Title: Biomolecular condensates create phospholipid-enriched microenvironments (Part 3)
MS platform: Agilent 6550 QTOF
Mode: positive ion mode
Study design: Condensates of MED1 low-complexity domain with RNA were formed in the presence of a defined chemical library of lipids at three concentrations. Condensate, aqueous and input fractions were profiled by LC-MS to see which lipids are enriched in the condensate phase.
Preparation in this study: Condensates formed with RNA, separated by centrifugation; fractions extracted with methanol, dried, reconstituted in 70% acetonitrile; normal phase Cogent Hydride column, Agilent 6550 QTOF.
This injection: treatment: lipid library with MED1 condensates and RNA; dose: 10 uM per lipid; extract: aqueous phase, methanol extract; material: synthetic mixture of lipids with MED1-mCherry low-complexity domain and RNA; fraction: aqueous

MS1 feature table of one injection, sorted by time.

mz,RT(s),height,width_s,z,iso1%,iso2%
74.095,1556,3.6e4,4,-,-,-
116.142,1556,3.1e4,4,-,-,-
148.112,1556,2.7e4,4,-,-,-
124.111,1556,2.4e4,5,-,-,-
350.268,1556,2.0e4,4,-,-,-
366.263,1556,1.8e4,4,-,-,-
110.095,1556,1.7e4,3,-,-,-
138.127,1556,1.5e4,4,-,-,-
113.106,1556,1.4e4,4,-,-,-
122.095,1556,1.2e4,12,-,-,-
368.241,1556,1.2e4,7,-,-,-
147.114,1556,1.1e4,5,-,-,-
139.119,1556,1.0e4,12,-,-,-
109.073,1556,9.9e3,4,-,-,-
675.116,1556,9.7e3,8,-,-,-
60.078,1556,9.0e3,5,-,-,-
296.294,1556,8.6e3,4,-,-,-
317.114,1556,8.6e3,12,-,-,-
162.127,1556,6.8e3,6,-,-,-
151.119,1556,4.9e3,6,-,-,-
252.160,1556,4.5e3,14,-,-,-
208.134,1556,4.4e3,6,-,-,-
103.038,1556,4.2e3,18,-,-,-
324.131,1556,3.3e3,11,-,-,-
379.180,1557,3.7e4,4,-,-,-
71.058,1557,1.9e4,4,-,-,-
354.259,1557,1.9e4,6,-,-,-
158.169,1557,1.6e4,5,-,-,-
661.100,1557,1.1e4,10,-,-,-
260.183,1557,9.7e3,6,-,-,-
196.104,1557,4.3e3,7,-,-,-
314.269,1557,4.2e3,9,-,-,-
645.125,1558,1.4e4,25,-,-,-
386.251,1558,1.1e4,21,-,-,-
659.140,1558,1.1e4,11,-,-,-
358.254,1558,8.4e3,14,-,-,-
99.042,1558,8.2e3,10,-,-,-
355.223,1558,6.3e3,41,-,-,-
349.015,1558,5.4e3,4,-,-,-
271.204,1559,1.6e4,7,-,-,-
283.261,1559,1.4e4,19,-,-,-
211.164,1559,1.1e4,19,-,-,-
297.276,1559,6.0e3,7,-,-,-
266.253,1559,5.9e3,9,-,-,-
331.094,1560,3.3e4,19,-,-,-
138.086,1560,2.6e4,19,-,-,-
256.186,1560,1.3e4,7,-,-,-
273.179,1560,7.9e3,25,-,-,-
317.052,1560,7.7e3,14,-,-,-
143.074,1560,7.3e3,6,-,-,-
167.138,1560,6.8e3,7,-,-,-
238.220,1561,4.4e4,19,-,-,-
346.007,1561,4.4e4,39,-,-,-
347.177,1561,3.1e4,20,-,-,-
60.058,1561,1.2e4,15,-,-,-
177.122,1561,1.1e4,17,-,-,-
122.091,1561,9.8e3,16,-,-,-
223.090,1561,8.8e3,7,-,-,-
150.022,1561,8.2e3,7,-,-,-
153.122,1561,7.2e3,5,-,-,-
113.055,1561,6.6e3,6,-,-,-
218.133,1561,6.2e3,10,-,-,-
420.330,1562,2.3e4,32,-,-,-
341.193,1562,2.2e4,20,-,-,-
297.221,1562,8.2e3,14,-,-,-
163.034,1563,3.3e4,19,-,-,-
313.188,1563,2.5e4,21,1,25,-
213.143,1563,2.3e4,19,-,-,-
213.180,1563,2.1e4,18,-,-,-
314.091,1563,1.7e4,18,-,-,-
273.214,1563,1.7e4,19,-,-,-
275.231,1563,1.1e4,6,-,-,-
269.202,1563,1.1e4,11,-,-,-
99.075,1563,7.5e3,11,-,-,-
322.289,1563,7.2e3,8,-,-,-
280.254,1563,6.9e3,9,-,-,-
101.055,1563,6.8e3,5,-,-,-
123.112,1563,6.6e3,8,-,-,-
255.227,1564,2.3e4,19,-,-,-
303.195,1564,2.0e4,21,-,-,-
269.242,1564,2.0e4,18,-,-,-
201.082,1564,1.6e4,19,-,-,-
281.169,1564,1.5e4,19,-,-,-
245.184,1564,1.4e4,19,-,-,-
281.244,1564,1.2e4,18,-,-,-
217.116,1564,1.1e4,19,-,-,-
228.227,1564,1.0e4,17,-,-,-
199.091,1564,9.1e3,19,-,-,-
119.082,1564,8.9e3,12,-,-,-
210.151,1564,8.7e3,22,-,-,-
137.091,1564,8.7e3,19,-,-,-
263.157,1564,6.7e3,8,-,-,-
115.040,1565,4.4e4,10,-,-,-
163.040,1565,3.2e4,10,-,-,-
95.086,1565,1.9e4,10,-,-,-
214.091,1565,1.7e4,10,-,-,-
175.112,1565,1.6e4,10,-,-,-
211.098,1565,1.5e4,10,-,-,-
247.226,1565,1.5e4,10,-,-,-
253.246,1565,1.1e4,10,-,-,-
247.095,1565,9.9e3,10,-,-,-
247.169,1565,9.8e3,10,-,-,-
159.104,1565,8.2e3,10,-,-,-
299.157,1566,3.3e4,21,1,24,-
227.155,1566,2.6e4,19,-,-,-
344.110,1566,2.5e4,20,-,-,-
323.180,1566,2.4e4,18,-,-,-
179.137,1566,1.0e4,17,-,-,-
675.463,1566,6.5e3,11,-,-,-
346.011,1567,4.1e4,10,-,-,-
249.222,1567,3.9e4,10,-,-,-
269.175,1567,3.6e4,10,-,-,-
327.208,1567,3.0e4,10,-,-,-
138.092,1567,2.9e4,10,-,-,-
333.168,1567,2.8e4,10,-,-,-
213.149,1567,2.5e4,10,-,-,-
227.202,1567,2.5e4,10,-,-,-
291.267,1567,2.4e4,10,1,31,-
197.082,1567,2.3e4,10,-,-,-
303.201,1567,2.2e4,10,-,-,-
153.091,1567,1.8e4,10,-,-,-
171.103,1567,1.6e4,10,-,-,-
123.045,1567,1.6e4,10,-,-,-
247.206,1567,1.6e4,10,-,-,-
273.221,1567,1.5e4,10,-,-,-
340.215,1567,1.4e4,10,-,-,-
245.190,1567,1.4e4,10,-,-,-
282.245,1567,1.4e4,10,-,-,-
195.175,1567,1.4e4,10,-,-,-
261.222,1567,1.3e4,10,-,-,-
281.176,1567,1.3e4,10,-,-,-
275.238,1567,1.3e4,10,-,-,-
173.089,1567,1.2e4,10,-,-,-
268.229,1567,1.2e4,10,-,-,-
181.160,1567,1.1e4,10,-,-,-
217.122,1567,1.1e4,10,-,-,-
266.184,1567,1.1e4,10,-,-,-
331.188,1567,1.0e4,10,-,-,-
167.107,1567,1.0e4,10,-,-,-
281.249,1567,1.0e4,10,-,-,-
121.064,1567,1.0e4,10,-,-,-
281.211,1567,9.8e3,10,-,-,-
303.269,1567,9.7e3,10,-,-,-
250.114,1567,9.5e3,10,-,-,-
199.097,1567,9.5e3,10,-,-,-
197.120,1567,9.4e3,10,-,-,-
215.163,1567,9.1e3,10,-,-,-
167.072,1567,8.6e3,10,-,-,-
296.213,1568,3.6e4,19,-,-,-
107.044,1568,3.2e4,17,-,-,-
282.274,1568,2.5e4,17,-,-,-
205.153,1568,2.3e4,18,-,-,-
175.106,1568,1.7e4,19,-,-,-
279.263,1568,1.5e4,21,-,-,-
132.061,1568,1.4e4,19,-,-,-
233.185,1568,1.4e4,19,-,-,-
239.193,1568,1.3e4,18,-,-,-
279.224,1568,1.2e4,18,-,-,-
232.150,1568,1.1e4,19,-,-,-
173.083,1568,1.1e4,19,-,-,-
231.168,1568,1.0e4,21,-,-,-
278.259,1568,1.0e4,19,-,-,-
250.183,1568,9.9e3,21,-,-,-
215.157,1568,9.4e3,19,-,-,-
239.227,1568,9.3e3,17,-,-,-
305.262,1568,8.0e3,17,-,-,-
268.157,1568,7.7e3,19,-,-,-
187.128,1568,7.5e3,16,-,-,-
209.154,1569,4.9e4,10,-,-,-
263.237,1569,4.6e4,10,1,23,-
149.061,1569,4.3e4,10,-,-,-
219.174,1569,3.1e4,10,-,-,-
195.103,1569,3.1e4,10,-,-,-
328.213,1569,3.0e4,10,-,-,-
323.135,1569,2.8e4,10,-,-,-
227.161,1569,2.8e4,10,-,-,-
247.131,1569,2.8e4,10,-,-,-
163.076,1569,2.3e4,10,-,-,-
255.160,1569,2.2e4,10,-,-,-
187.097,1569,2.0e4,10,-,-,-
191.107,1569,2.0e4,10,-,-,-
261.243,1569,1.7e4,10,-,-,-
193.123,1569,1.6e4,10,-,-,-
289.249,1569,1.5e4,10,-,-,-
109.102,1569,1.4e4,10,-,-,-
236.098,1569,1.4e4,10,-,-,-
233.191,1569,1.3e4,10,-,-,-
201.113,1569,1.2e4,10,-,-,-
163.112,1569,1.2e4,10,-,-,-
229.089,1569,1.2e4,10,-,-,-
275.257,1569,1.1e4,10,-,-,-
179.143,1569,1.1e4,10,-,-,-
233.155,1569,9.5e3,10,-,-,-
191.144,1569,9.2e3,10,-,-,-
643.167,1569,9.0e3,31,-,-,-
121.051,1569,8.6e3,10,-,-,-
280.197,1569,8.1e3,10,-,-,-
105.034,1569,7.5e3,10,-,-,-
267.118,1570,4.1e4,19,-,-,-
141.086,1570,3.5e4,19,-,-,-
227.195,1570,2.5e4,18,-,-,-
291.261,1570,2.4e4,19,-,-,-
207.169,1570,1.8e4,19,-,-,-
219.097,1570,1.7e4,18,-,-,-
123.039,1570,1.7e4,19,-,-,-
179.065,1570,1.6e4,19,-,-,-
99.039,1570,1.1e4,17,-,-,-
167.065,1570,1.0e4,18,-,-,-
247.163,1570,9.3e3,19,-,-,-
105.029,1570,8.6e3,20,-,-,-
183.132,1570,8.1e3,19,-,-,-
224.123,1571,3.3e4,19,-,-,-
247.125,1571,2.9e4,19,-,-,-
137.055,1571,2.7e4,19,-,-,-
261.236,1571,1.6e4,18,-,-,-
287.231,1571,1.5e4,21,-,-,-
291.224,1571,1.4e4,7,-,-,-
265.208,1571,1.2e4,18,-,-,-
179.101,1571,1.2e4,17,-,-,-
167.101,1571,1.2e4,19,-,-,-
247.089,1571,1.0e4,17,-,-,-
281.205,1571,9.9e3,21,-,-,-
102.087,1571,9.8e3,19,-,-,-
344.207,1571,9.2e3,13,-,-,-
243.165,1571,8.7e3,13,-,-,-
263.231,1573,4.6e4,21,-,-,-
149.054,1573,4.5e4,19,-,-,-
267.153,1573,4.2e4,18,-,-,-
160.055,1573,3.6e4,19,-,-,-
265.247,1573,3.5e4,18,-,-,-
155.065,1573,3.5e4,19,-,-,-
327.202,1573,3.3e4,21,-,-,-
261.103,1573,3.1e4,19,-,-,-
342.222,1573,2.9e4,21,-,-,-
181.044,1573,2.4e4,18,-,-,-
191.101,1573,2.1e4,18,-,-,-
189.083,1573,2.0e4,18,-,-,-
153.086,1573,1.9e4,19,-,-,-
259.193,1573,1.8e4,21,-,-,-
171.096,1573,1.7e4,18,-,-,-
213.107,1573,1.6e4,19,-,-,-
280.158,1573,1.5e4,19,-,-,-
181.117,1573,1.5e4,19,-,-,-
109.096,1573,1.4e4,18,-,-,-
123.075,1573,1.4e4,18,-,-,-
247.200,1573,1.4e4,17,-,-,-
201.107,1573,1.3e4,21,-,-,-
109.060,1573,1.2e4,19,-,-,-
331.182,1573,1.0e4,19,-,-,-
250.107,1573,9.8e3,19,-,-,-
205.114,1573,9.0e3,22,-,-,-
233.110,1573,8.5e3,18,-,-,-
199.128,1573,8.4e3,17,-,-,-
181.080,1573,8.1e3,19,-,-,-
185.112,1573,8.1e3,19,-,-,-
335.143,1573,7.5e3,20,-,-,-
215.123,1574,3.9e4,18,-,-,-
249.216,1574,3.9e4,18,1,20,-
328.207,1574,3.1e4,19,-,-,-
323.128,1574,3.0e4,25,-,-,-
205.081,1574,2.3e4,18,-,-,-
199.164,1574,2.0e4,22,-,-,-
211.093,1574,1.8e4,20,-,-,-
340.209,1574,1.5e4,19,-,-,-
195.169,1574,1.4e4,19,-,-,-
236.092,1574,1.4e4,22,-,-,-
185.148,1574,1.3e4,18,-,-,-
227.123,1574,1.3e4,19,-,-,-
229.083,1574,1.3e4,22,-,-,-
253.210,1574,1.2e4,19,-,-,-
181.153,1574,1.1e4,22,-,-,-
313.141,1574,1.1e4,18,-,-,-
241.140,1574,1.0e4,19,-,-,-
211.199,1574,9.8e3,19,-,-,-
190.102,1574,9.2e3,19,-,-,-
169.116,1574,8.9e3,19,-,-,-
298.197,1574,8.7e3,18,-,-,-
280.191,1574,8.5e3,21,-,-,-
123.112,1574,7.9e3,7,-,-,-
97.060,1574,7.9e3,22,-,-,-
269.169,1575,3.8e4,18,-,-,-
195.096,1575,3.1e4,18,-,-,-
183.096,1575,2.1e4,19,-,-,-
214.085,1575,1.9e4,18,-,-,-
155.101,1575,1.8e4,19,-,-,-
187.067,1575,1.6e4,19,-,-,-
261.216,1575,1.4e4,18,-,-,-
268.223,1575,1.1e4,21,-,-,-
207.096,1575,7.9e3,17,-,-,-
46.065,1578,3.1e4,12,-,-,-
241.216,1578,2.8e4,12,-,-,-
247.131,1578,2.6e4,12,-,-,-
270.207,1578,2.3e4,12,-,-,-
187.097,1578,2.1e4,12,-,-,-
371.259,1578,2.0e4,12,-,-,-
287.237,1578,1.5e4,12,-,-,-
343.225,1578,1.1e4,10,-,-,-
247.169,1578,1.0e4,12,-,-,-
121.064,1578,9.5e3,12,-,-,-
297.224,1578,8.9e3,7,-,-,-
249.186,1579,3.9e4,12,-,-,-
204.115,1579,3.4e4,12,-,-,-
299.163,1579,3.2e4,12,-,-,-
137.060,1579,2.9e4,12,-,-,-
227.161,1579,2.7e4,12,-,-,-
220.143,1579,2.6e4,12,-,-,-
282.280,1579,2.3e4,12,-,-,-
267.195,1579,2.0e4,12,-,-,-
336.238,1579,1.9e4,12,-,-,-
349.143,1579,1.8e4,12,-,-,-
314.097,1579,1.6e4,12,-,-,-
273.221,1579,1.6e4,12,-,-,-
233.191,1579,1.4e4,12,-,-,-
339.229,1579,1.3e4,12,-,-,-
173.089,1579,1.2e4,12,-,-,-
228.233,1579,1.1e4,12,-,-,-
267.232,1579,1.1e4,12,-,-,-
323.242,1579,1.1e4,12,-,-,-
99.045,1579,1.0e4,12,-,-,-
229.174,1579,1.0e4,23,-,-,-
271.205,1579,1.0e4,5,-,-,-
179.144,1579,9.6e3,12,-,-,-
267.160,1580,4.2e4,12,-,-,-
347.184,1580,3.0e4,12,-,-,-
138.092,1580,2.6e4,12,-,-,-
171.140,1580,2.1e4,12,-,-,-
259.200,1580,1.9e4,12,-,-,-
132.066,1580,1.7e4,12,-,-,-
265.215,1580,1.5e4,12,-,-,-
283.267,1580,1.3e4,12,-,-,-
111.081,1580,1.2e4,12,-,-,-
163.112,1580,1.2e4,12,-,-,-
279.231,1580,1.1e4,12,-,-,-
121.058,1580,9.5e3,23,-,-,-
167.071,1580,8.4e3,12,-,-,-
105.034,1580,8.2e3,12,-,-,-
162.100,1582,3.1e4,12,-,-,-
163.076,1582,2.3e4,12,-,-,-
95.086,1582,1.9e4,12,-,-,-
109.102,1582,1.5e4,12,-,-,-
201.089,1582,1.5e4,12,-,-,-
247.206,1582,1.5e4,12,-,-,-
179.107,1582,1.3e4,12,-,-,-
253.216,1582,1.3e4,12,-,-,-
217.122,1582,1.1e4,12,-,-,-
199.097,1582,1.1e4,12,-,-,-
102.092,1582,1.0e4,10,-,-,-
215.164,1582,9.9e3,12,-,-,-
207.139,1582,9.5e3,11,-,-,-
211.205,1582,9.5e3,12,-,-,-
303.270,1582,9.4e3,12,-,-,-
133.051,1582,9.3e3,12,-,-,-
137.097,1582,8.6e3,12,-,-,-
217.159,1582,8.6e3,11,-,-,-
280.197,1582,8.5e3,7,-,-,-
115.040,1583,4.9e4,12,-,-,-
267.124,1583,4.2e4,12,-,-,-
346.011,1583,4.1e4,12,-,-,-
215.129,1583,4.0e4,12,-,-,-
249.222,1583,3.8e4,12,-,-,-
296.218,1583,3.6e4,12,-,-,-
155.071,1583,3.4e4,12,-,-,-
285.171,1583,2.9e4,12,-,-,-
333.168,1583,2.8e4,12,-,-,-
315.153,1583,2.4e4,9,-,-,-
181.051,1583,2.3e4,12,-,-,-
213.186,1583,2.2e4,12,-,-,-
306.131,1583,2.0e4,12,-,-,-
195.139,1583,1.9e4,12,-,-,-
127.076,1583,1.7e4,12,-,-,-
175.112,1583,1.7e4,12,-,-,-
280.164,1583,1.6e4,12,-,-,-
279.269,1583,1.6e4,12,-,-,-
275.238,1583,1.4e4,12,-,-,-
358.224,1583,1.4e4,26,-,-,-
195.175,1583,1.3e4,12,-,-,-
239.199,1583,1.3e4,12,-,-,-
247.095,1583,1.2e4,12,-,-,-
198.158,1583,1.2e4,12,-,-,-
386.256,1583,9.7e3,12,-,-,-
229.180,1583,9.4e3,6,-,-,-
170.090,1583,8.8e3,12,-,-,-
231.174,1583,8.6e3,5,-,-,-
263.238,1584,4.8e4,12,1,21,-
174.077,1584,3.5e4,12,-,-,-
163.040,1584,3.4e4,12,-,-,-
107.050,1584,3.2e4,12,-,-,-
213.149,1584,2.4e4,12,-,-,-
183.103,1584,2.3e4,12,-,-,-
207.175,1584,1.8e4,12,-,-,-
261.243,1584,1.7e4,12,-,-,-
242.176,1584,1.3e4,12,-,-,-
211.133,1584,1.3e4,12,-,-,-
233.155,1584,1.1e4,12,-,-,-
253.246,1584,1.0e4,12,-,-,-
281.249,1584,1.0e4,12,-,-,-
449.288,1584,9.9e3,30,-,-,-
324.217,1584,9.9e3,12,-,-,-
143.107,1584,9.9e3,12,-,-,-
281.211,1584,9.8e3,12,-,-,-
